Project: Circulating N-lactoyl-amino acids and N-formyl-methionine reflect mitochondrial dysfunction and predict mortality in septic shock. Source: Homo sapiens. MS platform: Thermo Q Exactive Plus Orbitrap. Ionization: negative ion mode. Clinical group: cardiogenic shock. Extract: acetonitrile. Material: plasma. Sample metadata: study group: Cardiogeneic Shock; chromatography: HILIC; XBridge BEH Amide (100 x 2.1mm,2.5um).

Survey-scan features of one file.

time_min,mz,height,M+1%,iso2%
4.52,141.023,3.5e4,-,-
4.54,74.025,5.0e5,-,-
4.54,124.002,2.2e5,-,-
4.54,199.059,1.5e5,-,-
4.54,300.112,7.7e4,-,-
4.54,285.062,5.4e4,-,-
4.54,317.161,3.4e4,-,-
4.54,181.072,3.1e4,-,-
4.56,77.021,7.3e5,-,-
4.56,279.089,4.3e5,8,-
4.56,215.104,3.9e5,-,-
4.56,150.040,3.1e5,-,-
4.56,206.002,1.6e5,-,-
4.56,203.037,1.5e5,-,-
4.56,278.093,1.3e5,-,-
4.56,100.041,1.3e5,-,-
4.56,188.036,8.9e4,-,-
4.56,173.026,8.3e4,-,-
4.56,207.999,5.7e4,-,-
4.56,176.037,4.7e4,-,-
4.56,141.011,3.7e4,-,-
4.58,242.052,1.7e5,-,-
4.58,145.014,1.6e5,-,-
4.58,201.989,1.6e5,-,-
4.58,230.047,1.4e5,-,-
4.58,311.062,1.1e5,-,-
4.58,365.120,1.1e5,-,-
4.58,247.063,9.4e4,-,-
4.58,223.020,8.1e4,-,-
4.58,263.058,6.9e4,-,-
4.58,606.329,5.7e4,-,-
4.58,280.979,4.5e4,-,-
4.58,263.012,3.3e4,-,-
4.60,324.094,8.3e5,13,-
4.60,307.084,6.7e5,11,-
4.60,82.030,4.6e5,-,-
4.60,302.661,4.1e5,31,-
4.60,339.110,4.1e5,10,-
4.60,222.098,2.6e5,-,-
4.60,155.046,2.2e5,-,-
4.60,306.088,1.7e5,-,-
4.60,181.010,1.4e5,-,-
4.60,338.114,1.0e5,-,-
4.60,369.134,1.0e5,-,-
4.60,327.094,8.6e4,-,-
4.60,255.088,8.5e4,-,-
4.60,340.125,7.0e4,-,-
4.60,246.981,6.9e4,-,-
4.60,120.997,5.7e4,-,-
4.60,259.013,4.3e4,-,-
4.60,305.023,3.5e4,-,-
4.62,339.056,5.5e5,11,-
4.62,331.071,5.4e5,-,-
4.62,102.020,5.4e5,-,-
4.62,299.099,3.3e5,10,-
4.62,157.025,2.1e5,-,-
4.62,335.079,1.8e5,-,-
4.62,338.060,1.5e5,-,-
4.62,296.099,1.2e5,-,-
4.62,282.083,1.1e5,-,-
4.62,365.135,1.1e5,-,-
4.62,113.061,1.0e5,-,-
4.62,322.115,7.7e4,-,-
4.62,301.060,4.6e4,-,-
4.62,216.107,4.0e4,-,-
4.62,164.978,3.4e4,-,-
4.64,113.024,7.4e5,-,-
4.64,71.014,6.2e5,5,-
4.64,283.030,4.3e5,-,-
4.64,99.007,3.7e5,-,-
4.64,326.125,2.8e5,21,-
4.64,132.997,2.6e5,-,-
4.64,180.059,2.0e5,-,-
4.64,152.048,1.9e5,-,-
4.64,178.064,1.6e5,-,-
4.64,141.067,1.6e5,-,-
4.64,113.036,1.5e5,-,-
4.64,332.145,1.4e5,-,-
4.64,94.981,1.3e5,-,-
4.64,282.034,1.1e5,-,-
4.64,100.986,1.1e5,-,-
4.64,154.046,7.2e4,-,-
4.64,132.030,6.7e4,-,-
4.64,205.053,6.2e4,-,-
4.64,325.077,6.0e4,-,-
4.64,152.007,5.7e4,-,-
4.64,187.109,5.5e4,-,-
4.64,173.082,5.2e4,-,-
4.64,157.051,4.6e4,-,-
4.64,118.952,4.4e4,-,-
4.64,166.018,4.0e4,-,-
4.66,155.066,3.1e5,-,-
4.66,102.056,2.7e5,-,-
4.66,198.114,1.5e5,-,-
4.66,173.057,1.3e5,-,-
4.66,178.072,1.3e5,-,-
4.66,185.093,1.2e5,-,-
4.66,159.078,7.0e4,-,-
4.66,188.093,5.9e4,-,-
4.66,210.077,5.2e4,-,-
4.66,217.120,4.5e4,-,-
4.66,145.062,4.2e4,-,-
4.66,148.991,3.9e4,-,-
4.66,371.156,3.8e4,-,-
4.66,162.077,3.6e4,-,-
4.66,543.281,3.6e4,-,-
4.68,336.657,9.5e4,40,-
4.68,213.114,7.4e4,-,-
4.68,346.038,4.1e4,-,-
4.68,165.023,3.3e4,-,-
4.70,204.014,4.6e5,6,-
4.70,140.030,3.3e5,-,-
4.70,241.988,1.5e5,-,-
4.70,266.014,1.0e5,-,-
4.70,276.077,6.8e4,-,-
4.70,215.022,6.1e4,-,-
4.70,286.017,6.0e4,-,-
4.70,135.030,4.4e4,-,-
4.70,175.061,3.5e4,-,-
4.72,264.035,2.9e5,-,-
4.72,504.133,1.6e5,14,-
4.72,280.084,1.1e5,-,-
4.72,469.057,8.1e4,-,-
4.72,321.994,4.2e4,-,-
4.72,132.946,4.1e4,-,-
4.72,94.005,3.4e4,-,-
4.74,397.116,2.9e5,-,-
4.74,226.058,2.0e5,-,-
4.74,180.059,2.0e5,-,-
4.74,277.074,1.9e5,-,-
4.74,403.027,1.7e5,-,-
4.74,332.080,1.3e5,-,-
4.74,142.087,1.1e5,-,-
4.74,445.012,9.9e4,-,-
4.74,122.025,9.3e4,-,-
4.74,396.120,7.2e4,-,-
4.74,189.077,7.0e4,-,-
4.74,365.090,6.8e4,-,-
4.74,530.148,6.2e4,-,-
4.74,139.020,5.5e4,-,-
4.74,215.136,4.0e4,-,-
4.74,408.131,3.8e4,-,-
4.74,227.202,3.2e4,-,-
4.74,460.985,3.1e4,-,-
4.76,468.171,8.3e5,16,-
4.76,222.135,8.0e5,7,-
4.76,85.005,7.1e5,-,-
4.76,592.075,5.5e5,17,-
4.76,239.991,4.8e5,-,-
4.76,322.066,2.7e5,-,-
4.76,214.102,2.6e5,-,-
4.76,238.025,1.8e5,-,-
4.76,673.193,1.8e5,25,-
4.76,305.039,1.5e5,-,-
4.76,590.109,1.4e5,-,-
4.76,323.161,1.2e5,-,-
4.76,267.010,1.1e5,-,-
4.76,375.095,1.0e5,-,-
4.76,297.146,1.0e5,-,-
4.76,106.044,7.8e4,-,-
4.76,797.095,7.2e4,-,-
4.76,107.050,7.2e4,-,-
4.76,263.018,5.8e4,-,-
4.76,165.011,4.9e4,-,-
4.76,401.062,4.7e4,-,-
4.76,283.079,4.6e4,-,-
4.76,362.096,4.3e4,-,-
4.78,385.088,6.6e5,13,-
4.78,75.009,5.5e5,-,-
4.78,365.071,5.1e5,8,-
4.78,262.070,4.9e5,18,-
4.78,111.031,4.2e5,-,-
4.78,112.015,3.5e5,-,-
4.78,163.040,3.0e5,-,-
4.78,383.123,2.3e5,-,-
4.78,140.023,2.2e5,-,-
4.78,181.064,1.6e5,-,-
4.78,466.206,1.5e5,-,-
4.78,343.187,1.5e5,-,-
4.78,119.050,1.3e5,-,-
4.78,319.143,1.2e5,-,-
4.78,202.049,1.1e5,-,-
4.78,208.062,9.7e4,-,-
4.78,217.037,8.8e4,-,-
4.78,608.048,8.6e4,-,-
4.78,356.099,7.2e4,-,-
4.78,410.148,5.3e4,-,-
4.78,213.096,4.7e4,-,-
4.78,467.091,3.8e4,-,-
4.78,144.038,3.2e4,-,-
4.78,147.033,3.1e4,-,-
4.80,360.130,6.4e5,18,-
4.80,101.025,6.2e5,-,-
4.80,122.000,3.1e5,-,-
4.80,612.227,2.3e5,-,-
4.80,166.003,1.9e5,-,-
4.80,339.092,1.9e5,-,-
4.80,146.025,1.5e5,-,-
4.80,217.083,1.3e5,-,-
4.80,351.074,1.1e5,-,-
